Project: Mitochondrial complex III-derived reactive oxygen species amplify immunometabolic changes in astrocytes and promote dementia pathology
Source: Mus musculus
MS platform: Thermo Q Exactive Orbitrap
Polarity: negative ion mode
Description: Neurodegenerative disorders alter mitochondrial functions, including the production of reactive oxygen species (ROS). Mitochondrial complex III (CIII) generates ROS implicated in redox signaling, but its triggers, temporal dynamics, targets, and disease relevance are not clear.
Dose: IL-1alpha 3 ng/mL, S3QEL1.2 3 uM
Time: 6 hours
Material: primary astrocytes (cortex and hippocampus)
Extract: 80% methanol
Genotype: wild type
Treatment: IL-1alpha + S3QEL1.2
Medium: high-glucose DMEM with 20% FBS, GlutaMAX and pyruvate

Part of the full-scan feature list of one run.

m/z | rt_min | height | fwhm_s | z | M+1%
499.051 | 10.37 | 4.6e5 | 5 | - | -
300.039 | 10.37 | 3.9e5 | 18 | - | -
215.033 | 10.39 | 1.5e8 | 9 | 1 | 7
145.062 | 10.39 | 1.3e8 | 4 | - | -
154.062 | 10.39 | 8.2e6 | 7 | - | -
280.103 | 10.39 | 6.6e6 | 12 | 1 | 12
249.022 | 10.39 | 5.0e6 | 13 | - | -
98.967 | 10.39 | 3.3e6 | 5 | - | -
134.895 | 10.39 | 1.8e6 | 5 | - | -
250.093 | 10.39 | 1.4e6 | 9 | - | -
125.006 | 10.39 | 6.7e5 | 8 | - | -
326.064 | 10.39 | 5.8e5 | 9 | - | -
136.891 | 10.39 | 5.5e5 | 5 | - | -
191.020 | 10.39 | 4.9e5 | 5 | - | -
270.076 | 10.39 | 4.1e5 | 14 | - | -
286.070 | 10.39 | 3.8e5 | 8 | - | -
96.970 | 10.41 | 1.0e7 | 6 | - | -
127.015 | 10.41 | 4.4e5 | 31 | - | -
92.928 | 10.43 | 1.4e6 | 8 | - | -
79.957 | 10.43 | 9.8e5 | 7 | - | -
124.007 | 10.45 | 2.0e8 | 11 | 1 | 0
288.120 | 10.45 | 1.1e7 | 11 | 1 | 12
176.056 | 10.45 | 6.1e6 | 13 | 1 | 7
128.892 | 10.45 | 5.3e6 | 8 | 1 | 13
125.011 | 10.45 | 4.3e6 | 11 | - | -
145.068 | 10.45 | 3.3e6 | 12 | - | -
377.085 | 10.45 | 1.7e6 | 13 | 1 | 11
160.061 | 10.45 | 9.3e5 | 14 | - | -
140.976 | 10.45 | 8.8e5 | 9 | - | -
319.006 | 10.45 | 8.5e5 | 8 | 1 | 19
142.973 | 10.45 | 7.6e5 | 12 | - | -
195.976 | 10.45 | 6.2e5 | 12 | - | -
87.972 | 10.45 | 5.7e5 | 11 | - | -
193.979 | 10.45 | 5.4e5 | 11 | - | -
258.920 | 10.45 | 5.2e5 | 12 | - | -
290.088 | 10.45 | 4.5e5 | 14 | - | -
183.963 | 10.45 | 4.5e5 | 11 | - | -
89.970 | 10.45 | 4.0e5 | 11 | - | -
146.065 | 10.47 | 3.0e7 | 12 | - | -
127.051 | 10.47 | 1.7e7 | 6 | 1 | 6
158.046 | 10.47 | 1.1e6 | 12 | - | -
109.041 | 10.47 | 7.8e5 | 9 | - | -
145.052 | 10.47 | 7.8e5 | 12 | - | -
217.047 | 10.47 | 7.5e5 | 5 | - | -
145.108 | 10.47 | 7.5e5 | 7 | - | -
125.004 | 10.47 | 6.4e5 | 9 | - | -
214.049 | 10.47 | 3.8e5 | 5 | - | -
132.946 | 10.49 | 2.9e6 | 6 | - | -
197.022 | 10.49 | 1.1e6 | 20 | - | -
134.943 | 10.49 | 7.6e5 | 9 | - | -
145.073 | 10.49 | 5.0e5 | 12 | - | -
181.038 | 10.51 | 1.5e7 | 13 | 1 | 6
72.943 | 10.51 | 1.5e6 | 19 | - | -
82.954 | 10.51 | 1.1e6 | 8 | - | -
70.946 | 10.51 | 1.1e6 | 13 | - | -
95.976 | 10.51 | 4.1e5 | 13 | - | -
94.990 | 10.53 | 1.5e6 | 13 | - | -
125.007 | 10.53 | 9.8e5 | 5 | - | -
88.004 | 10.53 | 7.2e5 | 57 | - | -
96.987 | 10.53 | 6.0e5 | 20 | - | -
199.001 | 10.53 | 5.7e5 | 14 | - | -
147.068 | 10.53 | 4.9e5 | 11 | - | -
74.940 | 10.53 | 4.4e5 | 19 | - | -
145.062 | 10.55 | 5.3e8 | 12 | - | -
308.098 | 10.55 | 1.6e7 | 9 | 1 | 13
146.059 | 10.55 | 4.1e6 | 11 | 1 | 5
118.051 | 10.55 | 3.9e6 | 6 | - | -
147.066 | 10.55 | 3.3e6 | 12 | 1 | 6
112.999 | 10.55 | 1.7e6 | 11 | 1 | 7
198.954 | 10.55 | 1.5e6 | 12 | - | -
125.035 | 10.55 | 1.2e6 | 11 | 1 | 6
181.966 | 10.55 | 1.1e6 | 16 | - | -
238.984 | 10.55 | 9.8e5 | 12 | - | -
240.982 | 10.55 | 8.3e5 | 12 | - | -
117.019 | 10.55 | 8.1e5 | 44 | - | -
129.039 | 10.55 | 7.6e5 | 12 | - | -
275.054 | 10.55 | 6.8e5 | 11 | - | -
344.075 | 10.55 | 6.3e5 | 9 | 1 | 12
101.072 | 10.55 | 5.0e5 | 11 | - | -
128.010 | 10.55 | 4.1e5 | 68 | - | -
154.933 | 10.57 | 3.9e5 | 28 | - | -
146.065 | 10.65 | 8.2e6 | 11 | - | -
80.917 | 10.67 | 1.5e6 | 11 | - | -
112.999 | 10.67 | 1.2e6 | 17 | - | -
154.062 | 10.69 | 4.0e6 | 5 | - | -
286.912 | 10.69 | 7.5e5 | 6 | - | -
88.004 | 10.69 | 7.2e5 | 10 | - | -
172.958 | 10.69 | 6.0e5 | 20 | - | -
232.924 | 10.69 | 3.9e5 | 6 | - | -
78.919 | 10.71 | 1.1e6 | 12 | - | -
96.970 | 10.73 | 8.8e6 | 10 | - | -
134.884 | 10.73 | 4.3e5 | 11 | - | -
131.046 | 10.75 | 4.2e6 | 8 | 1 | 4
132.886 | 10.75 | 2.5e6 | 18 | - | -
330.919 | 10.75 | 1.4e6 | 12 | 1 | 25
252.941 | 10.75 | 1.1e6 | 11 | - | -
698.078 | 10.75 | 1.1e6 | 10 | 1 | 25
540.053 | 10.75 | 8.8e5 | 7 | 1 | 21
312.908 | 10.75 | 8.4e5 | 14 | 1 | 24
131.890 | 10.75 | 6.5e5 | 8 | - | -
576.030 | 10.75 | 6.3e5 | 7 | 1 | 19
129.039 | 10.75 | 5.6e5 | 41 | - | -
254.938 | 10.75 | 4.5e5 | 11 | - | -
329.922 | 10.75 | 3.9e5 | 11 | - | -
138.875 | 10.75 | 3.8e5 | 10 | - | -
195.051 | 10.77 | 1.2e7 | 14 | 1 | 6
124.040 | 10.77 | 5.2e5 | 11 | - | -
190.892 | 10.77 | 4.8e5 | 17 | 1 | 12
104.035 | 10.79 | 6.7e6 | 4 | - | -
92.928 | 10.79 | 3.0e6 | 16 | - | -
94.925 | 10.79 | 2.1e6 | 16 | - | -
131.046 | 10.83 | 2.9e6 | 5 | - | -
134.895 | 10.83 | 1.6e6 | 13 | - | -
162.842 | 10.83 | 9.9e5 | 17 | - | -
164.839 | 10.83 | 8.7e5 | 14 | - | -
299.024 | 10.83 | 4.4e5 | 10 | - | -
166.835 | 10.83 | 3.8e5 | 13 | - | -
165.040 | 10.85 | 3.3e6 | 14 | 1 | 5
225.099 | 10.85 | 3.2e6 | 14 | 1 | 10
74.025 | 10.85 | 2.5e6 | 4 | - | -
161.057 | 10.85 | 1.7e6 | 16 | 1 | 6
187.072 | 10.85 | 1.3e6 | 11 | 1 | 7
318.076 | 10.85 | 9.9e5 | 13 | 1 | 9
116.046 | 10.85 | 4.0e5 | 10 | - | -
132.946 | 10.86 | 4.8e6 | 7 | - | -
174.947 | 10.86 | 2.1e6 | 14 | - | -
134.047 | 10.86 | 2.1e6 | 5 | 1 | 6
134.943 | 10.86 | 1.7e6 | 7 | 1 | 9
78.959 | 10.86 | 4.6e5 | 7 | - | -
170.024 | 10.86 | 3.9e5 | 6 | - | -
214.048 | 10.90 | 2.0e7 | 11 | 1 | 5
96.970 | 10.90 | 1.4e7 | 13 | 1 | 1
307.114 | 10.90 | 1.3e7 | 12 | 1 | 12
208.934 | 10.90 | 1.1e7 | 10 | - | -
210.931 | 10.90 | 4.6e6 | 10 | - | -
343.091 | 10.90 | 1.3e6 | 11 | 1 | 12
272.007 | 10.90 | 1.2e6 | 10 | 1 | 7
209.934 | 10.90 | 1.2e6 | 10 | 1 | 12
104.035 | 10.92 | 1.2e8 | 5 | 1 | 0
154.062 | 10.92 | 7.5e6 | 14 | - | -
105.038 | 10.92 | 4.0e6 | 6 | - | -
74.025 | 10.92 | 3.3e6 | 8 | - | -
82.954 | 10.92 | 2.6e6 | 10 | - | -
160.061 | 10.92 | 2.2e6 | 6 | 1 | 6
140.012 | 10.92 | 1.9e6 | 6 | - | -
134.895 | 10.92 | 1.7e6 | 14 | - | -
72.009 | 10.92 | 1.5e6 | 8 | - | -
282.065 | 10.92 | 1.4e6 | 11 | 1 | 8
318.042 | 10.92 | 9.1e5 | 12 | 1 | 11
84.951 | 10.92 | 9.0e5 | 11 | - | -
98.949 | 10.92 | 8.0e5 | 14 | - | -
88.040 | 10.92 | 7.2e5 | 11 | - | -
142.009 | 10.92 | 6.9e5 | 6 | - | -
305.045 | 10.92 | 6.4e5 | 16 | - | -
136.891 | 10.92 | 5.4e5 | 26 | - | -
197.958 | 10.92 | 3.8e5 | 12 | - | -
377.085 | 10.94 | 1.9e6 | 13 | 1 | 13
270.065 | 10.94 | 1.2e6 | 8 | 1 | 7
161.994 | 10.94 | 5.9e5 | 10 | - | -
122.025 | 10.94 | 5.6e5 | 54 | - | -
217.063 | 10.96 | 1.5e6 | 10 | 1 | 7
155.002 | 10.96 | 7.7e5 | 8 | - | -
130.957 | 11.00 | 9.0e5 | 10 | - | -
272.054 | 11.00 | 3.9e5 | 11 | - | -
174.088 | 11.02 | 6.5e6 | 11 | 1 | 6
89.024 | 11.02 | 2.8e6 | 123 | 1 | 3
236.077 | 11.02 | 1.9e6 | 11 | 1 | 10
131.082 | 11.02 | 1.9e6 | 11 | 1 | 5
210.065 | 11.02 | 8.7e5 | 11 | 1 | 7
88.040 | 11.02 | 8.0e5 | 8 | - | -
116.035 | 11.02 | 7.4e5 | 14 | - | -
101.024 | 11.02 | 5.2e5 | 26 | - | -
75.009 | 11.02 | 4.0e5 | 39 | - | -
266.088 | 11.04 | 1.9e6 | 16 | 1 | 11
249.055 | 11.04 | 1.1e6 | 12 | 1 | 8
88.004 | 11.04 | 8.3e5 | 20 | - | -
127.015 | 11.04 | 4.5e5 | 52 | - | -
218.035 | 11.10 | 6.7e6 | 13 | 1 | 6
401.101 | 11.10 | 4.7e5 | 10 | - | -
217.083 | 11.12 | 7.1e5 | 13 | 1 | 10
242.080 | 11.14 | 1.6e7 | 13 | 1 | 7
168.043 | 11.14 | 1.3e7 | 14 | 1 | 4
274.104 | 11.14 | 7.7e5 | 11 | 1 | 11
124.040 | 11.18 | 1.1e6 | 25 | 1 | 10
118.051 | 11.18 | 7.8e5 | 24 | - | -
88.004 | 11.18 | 7.4e5 | 203 | - | -
130.087 | 11.18 | 7.0e5 | 99 | - | -
404.053 | 11.18 | 7.0e5 | 5 | - | -
280.036 | 11.18 | 5.4e5 | 5 | - | -
133.014 | 11.18 | 3.8e5 | 5 | - | -
119.035 | 11.20 | 2.4e6 | 30 | - | -
141.017 | 11.20 | 1.7e6 | 26 | - | -
489.142 | 11.20 | 9.1e5 | 13 | 1 | 14
248.033 | 11.22 | 4.6e5 | 15 | 1 | 14
306.076 | 11.24 | 9.2e7 | 19 | 1 | 11
122.025 | 11.24 | 5.3e5 | 13 | - | -
796.226 | 11.24 | 5.1e5 | 9 | 1 | 32
390.038 | 11.26 | 7.7e5 | 12 | 1 | 15
272.089 | 11.26 | 5.0e5 | 19 | - | -
613.160 | 11.28 | 1.7e6 | 11 | 1 | 24
